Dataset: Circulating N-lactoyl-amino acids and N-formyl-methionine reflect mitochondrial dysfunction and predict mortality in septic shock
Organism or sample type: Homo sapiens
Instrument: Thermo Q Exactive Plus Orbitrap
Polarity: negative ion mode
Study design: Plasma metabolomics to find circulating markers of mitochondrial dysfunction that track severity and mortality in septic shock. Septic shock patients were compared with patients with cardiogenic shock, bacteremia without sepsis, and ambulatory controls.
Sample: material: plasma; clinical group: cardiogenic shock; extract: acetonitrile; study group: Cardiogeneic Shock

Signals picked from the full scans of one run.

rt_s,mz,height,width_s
312,183.070,5.5e5,12
312,76.040,5.4e5,12
312,117.019,5.0e5,12
312,553.189,4.0e5,14
312,315.093,3.9e5,9
312,364.137,3.6e5,9
312,215.135,3.1e5,12
312,282.085,3.0e5,8
312,107.035,2.9e5,13
312,263.097,2.9e5,13
312,547.169,2.8e5,13
312,195.089,2.1e5,5
312,201.038,2.0e5,9
312,71.016,1.9e5,9
312,407.096,1.8e5,12
312,159.023,1.6e5,5
312,215.067,1.5e5,8
312,86.052,1.4e5,11
312,169.070,1.4e5,12
312,152.056,1.4e5,9
312,204.052,1.2e5,8
312,425.141,1.1e5,5
312,130.041,1.1e5,9
312,377.146,9.2e4,13
312,91.004,9.0e4,11
312,237.072,8.5e4,6
312,155.021,8.3e4,14
312,546.172,8.1e4,7
312,126.031,7.5e4,28
313,378.151,4.8e5,14
313,215.047,4.5e5,15
313,282.120,3.0e5,5
313,111.009,2.7e5,15
313,321.113,2.4e5,8
313,178.979,2.3e5,13
313,130.051,2.2e5,8
313,559.209,2.0e5,14
313,185.087,1.9e5,11
313,162.041,1.5e5,5
313,205.052,1.4e5,16
313,199.007,1.3e5,19
313,94.030,9.3e4,20
313,193.036,8.4e4,20
313,127.015,7.9e4,31
313,124.040,5.9e4,17
314,251.097,2.8e5,5
314,125.018,2.2e5,5
314,193.072,1.7e5,7
314,161.009,9.1e4,19
315,319.067,5.5e5,5
315,284.145,5.2e5,5
315,271.006,4.4e5,4
315,353.105,3.8e5,4
315,258.987,3.3e5,6
315,400.995,2.4e5,5
315,353.009,2.2e5,8
315,278.071,1.8e5,4
315,160.089,1.3e5,5
315,114.934,1.3e5,8
315,123.008,9.6e4,9
315,275.054,8.4e4,5
315,126.020,7.4e4,8
315,156.005,6.8e4,10
317,347.085,5.1e5,6
317,278.981,4.1e5,8
317,172.025,3.3e5,6
317,112.999,3.2e5,8
317,199.969,3.2e5,5
317,372.042,3.0e5,6
317,200.986,3.0e5,6
317,158.082,2.3e5,6
317,285.002,2.2e5,7
317,87.020,2.1e5,10
317,140.010,2.1e5,8
317,331.054,1.9e5,6
317,88.988,1.1e5,11
317,202.998,1.1e5,6
317,245.043,1.0e5,7
317,203.056,6.3e4,10
318,122.000,4.3e5,5
318,334.042,4.1e5,6
318,134.895,4.0e5,7
318,282.941,2.9e5,5
318,187.098,2.7e5,6
318,525.060,2.2e5,5
318,334.849,1.8e5,6
318,156.013,1.7e5,122
318,96.960,1.7e5,6
318,562.052,1.2e5,6
318,355.016,1.1e5,4
318,81.009,6.5e4,6
318,563.016,5.7e4,6
318,227.202,3.9e4,10
319,333.069,2.5e5,6
319,373.006,2.3e5,7
319,209.067,1.5e5,7
319,356.024,1.1e5,5
319,419.067,1.0e5,5
319,220.971,5.2e4,7
319,753.026,5.1e4,5
